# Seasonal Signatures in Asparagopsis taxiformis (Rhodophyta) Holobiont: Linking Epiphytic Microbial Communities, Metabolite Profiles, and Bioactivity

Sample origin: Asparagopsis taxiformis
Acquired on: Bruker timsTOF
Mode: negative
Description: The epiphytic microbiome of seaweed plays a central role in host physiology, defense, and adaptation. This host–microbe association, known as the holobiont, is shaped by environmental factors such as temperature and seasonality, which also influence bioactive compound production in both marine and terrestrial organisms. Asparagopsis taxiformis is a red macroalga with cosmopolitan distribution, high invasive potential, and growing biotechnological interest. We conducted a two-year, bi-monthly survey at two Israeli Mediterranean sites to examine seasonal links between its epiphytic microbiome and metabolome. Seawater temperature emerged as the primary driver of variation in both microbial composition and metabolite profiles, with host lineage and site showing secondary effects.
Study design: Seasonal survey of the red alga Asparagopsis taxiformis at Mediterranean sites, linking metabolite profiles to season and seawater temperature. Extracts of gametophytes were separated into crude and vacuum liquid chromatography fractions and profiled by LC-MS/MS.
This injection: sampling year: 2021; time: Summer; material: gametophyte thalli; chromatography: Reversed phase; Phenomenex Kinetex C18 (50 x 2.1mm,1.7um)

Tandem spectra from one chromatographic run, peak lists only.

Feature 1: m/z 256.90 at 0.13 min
| m/z | rel. int. |
|---|---|
| 158.92 | 100 |
| 176.94 | 60 |

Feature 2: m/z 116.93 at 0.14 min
| m/z | rel. int. |
|---|---|
| 116.93 | 100 |

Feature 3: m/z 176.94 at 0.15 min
| m/z | rel. int. |
|---|---|
| 158.93 | 100 |

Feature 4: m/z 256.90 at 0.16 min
| m/z | rel. int. |
|---|---|
| 158.93 | 100 |
| 176.94 | 54 |

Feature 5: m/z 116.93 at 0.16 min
| m/z | rel. int. |
|---|---|
| 100.44 | 100 |
| 116.93 | 83 |

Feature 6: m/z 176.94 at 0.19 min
| m/z | rel. int. |
|---|---|
| 158.93 | 100 |

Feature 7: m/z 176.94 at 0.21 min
| m/z | rel. int. |
|---|---|
| 158.93 | 100 |

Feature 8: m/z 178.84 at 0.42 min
| m/z | rel. int. |
|---|---|
| 178.84 | 100 |
| 162.84 | 15 |

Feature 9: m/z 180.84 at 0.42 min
| m/z | rel. int. |
|---|---|
| 180.84 | 100 |
| 130.51 | 84 |

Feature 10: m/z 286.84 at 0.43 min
| m/z | rel. int. |
|---|---|
| 126.90 | 100 |
| 286.74 | 84 |

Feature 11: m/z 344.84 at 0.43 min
| m/z | rel. int. |
|---|---|
| 270.85 | 100 |
| 202.92 | 62 |
| 136.99 | 46 |
| 139.00 | 41 |

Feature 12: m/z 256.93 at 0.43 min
| m/z | rel. int. |
|---|---|
| 115.00 | 100 |

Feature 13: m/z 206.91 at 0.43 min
| m/z | rel. int. |
|---|---|
| 126.90 | 100 |

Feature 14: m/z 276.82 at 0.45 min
| m/z | rel. int. |
|---|---|
| 150.92 | 100 |
| 177.87 | 86 |
| 160.84 | 83 |
| 162.84 | 54 |
| 179.87 | 32 |
| 172.84 | 27 |
| 170.85 | 22 |
| 194.91 | 21 |
| 276.80 | 16 |
| 123.01 | 12 |

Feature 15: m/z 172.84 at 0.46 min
| m/z | rel. int. |
|---|---|
| 172.84 | 100 |
| 128.89 | 46 |
| 157.95 | 10 |
| 156.96 | 9 |

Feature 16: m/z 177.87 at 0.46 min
| m/z | rel. int. |
|---|---|
| 160.84 | 100 |

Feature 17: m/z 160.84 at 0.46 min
| m/z | rel. int. |
|---|---|
| 160.85 | 100 |
| 160.97 | 29 |

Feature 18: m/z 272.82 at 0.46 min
| m/z | rel. int. |
|---|---|
| 126.91 | 100 |
| 148.92 | 65 |
| 158.84 | 51 |
| 192.92 | 43 |
| 175.87 | 27 |
| 160.84 | 22 |
| 146.93 | 16 |

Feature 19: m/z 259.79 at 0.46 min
| m/z | rel. int. |
|---|---|
| 170.84 | 100 |
| 178.36 | 5 |
| 176.92 | 4 |

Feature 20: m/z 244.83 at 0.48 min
| m/z | rel. int. |
|---|---|
| 172.84 | 100 |
| 126.91 | 57 |
| 174.84 | 30 |
| 165.01 | 13 |

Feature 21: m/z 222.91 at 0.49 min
| m/z | rel. int. |
|---|---|
| 126.90 | 100 |
| 204.89 | 27 |
| 150.92 | 7 |
| 124.99 | 7 |

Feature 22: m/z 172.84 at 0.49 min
| m/z | rel. int. |
|---|---|
| 172.84 | 100 |
| 128.89 | 46 |
| 157.97 | 7 |
| 126.89 | 3 |
| 172.99 | 2 |
| 100.73 | 2 |
| 127.90 | 2 |
| 157.95 | 1 |
| 158.58 | 1 |
| 116.93 | 1 |
| 125.73 | 1 |
| 159.36 | 1 |

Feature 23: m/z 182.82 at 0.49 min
| m/z | rel. int. |
|---|---|
| 182.83 | 100 |
| 180.83 | 71 |
| 180.84 | 25 |
| 181.05 | 21 |

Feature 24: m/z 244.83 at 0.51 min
| m/z | rel. int. |
|---|---|
| 172.84 | 100 |
| 142.02 | 9 |

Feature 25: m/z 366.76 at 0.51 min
| m/z | rel. int. |
|---|---|
| 172.84 | 100 |
| 170.85 | 45 |
| 182.82 | 39 |
| 216.83 | 29 |
| 126.90 | 24 |
| 206.91 | 21 |
| 204.91 | 16 |
| 174.84 | 14 |
| 184.82 | 12 |
| 252.75 | 8 |
| 180.83 | 8 |
| 178.92 | 7 |
| 214.84 | 6 |
| 124.99 | 5 |

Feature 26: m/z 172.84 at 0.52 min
| m/z | rel. int. |
|---|---|
| 172.84 | 100 |
| 170.84 | 38 |
| 128.89 | 23 |
| 126.90 | 17 |
| 155.95 | 12 |
| 130.89 | 7 |
| 157.97 | 4 |
| 159.88 | 2 |
| 127.96 | 2 |
| 172.81 | 1 |
| 170.59 | 1 |
| 146.70 | 1 |
| 142.98 | 1 |

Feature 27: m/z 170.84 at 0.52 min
| m/z | rel. int. |
|---|---|
| 126.90 | 100 |
| 170.85 | 96 |
| 155.95 | 18 |
| 156.67 | 4 |
| 156.96 | 4 |
| 168.26 | 4 |
| 121.07 | 3 |
| 155.94 | 3 |
| 127.37 | 3 |

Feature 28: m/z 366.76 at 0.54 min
| m/z | rel. int. |
|---|---|
| 172.84 | 100 |
| 170.84 | 64 |
| 216.83 | 27 |
| 184.82 | 24 |
| 204.91 | 19 |
| 206.91 | 16 |
| 174.84 | 14 |
| 182.83 | 14 |
| 206.91 | 14 |
| 126.91 | 12 |
| 252.75 | 10 |
| 348.75 | 8 |
| 366.76 | 8 |
| 214.84 | 7 |

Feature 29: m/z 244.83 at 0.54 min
| m/z | rel. int. |
|---|---|
| 172.84 | 100 |
| 175.00 | 22 |
| 164.85 | 19 |

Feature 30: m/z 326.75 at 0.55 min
| m/z | rel. int. |
|---|---|
| 230.83 | 100 |
| 126.91 | 64 |
| 146.93 | 40 |
| 242.80 | 37 |
